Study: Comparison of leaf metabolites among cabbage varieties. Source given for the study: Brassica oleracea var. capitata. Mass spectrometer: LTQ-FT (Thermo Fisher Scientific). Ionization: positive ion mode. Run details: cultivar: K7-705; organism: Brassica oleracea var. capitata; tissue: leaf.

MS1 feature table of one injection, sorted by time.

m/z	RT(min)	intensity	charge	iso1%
657.265	24.44	9.3e3	-	-
198.185	24.49	1.4e4	-	-
495.114	24.49	1.2e4	-	-
834.408	24.49	1.1e4	-	-
1104.706	24.49	7.2e3	-	-
611.263	24.49	7.1e3	-	-
503.088	24.52	4.5e4	-	-
308.000	24.52	1.8e4	-	-
812.416	24.52	1.6e4	-	-
612.288	24.52	9.7e3	-	-
811.877	24.56	8.5e3	-	-
1102.621	24.56	6.4e3	-	-
178.035	24.59	2.4e4	-	-
541.280	24.59	1.6e4	-	-
195.062	24.62	1.7e4	-	-
269.813	24.62	1.2e4	-	-
224.185	24.71	2.0e4	-	-
539.621	24.74	1.5e4	-	-
267.236	24.74	9.0e3	-	-
1101.735	24.81	9.5e3	-	-
379.043	24.81	8.1e3	-	-
223.579	24.84	1.1e4	-	-
239.212	24.84	1.1e4	-	-
811.440	24.84	8.3e3	-	-
818.412	24.88	2.3e4	-	-
818.895	24.88	7.3e3	-	-
1118.764	24.93	9.3e3	-	-
377.047	24.93	8.7e3	-	-
818.369	24.93	7.3e3	-	-
834.406	24.96	1.0e4	-	-
249.206	25.00	2.4e4	-	-
610.274	25.04	1.6e4	-	-
380.037	25.04	1.4e4	-	-
391.284	25.04	8.2e3	-	-
308.000	25.07	1.6e4	-	-
811.902	25.07	1.4e4	-	-
198.185	25.07	1.4e4	-	-
382.029	25.11	1.9e4	-	-
819.414	25.16	1.0e4	-	-
223.582	25.16	9.9e3	-	-
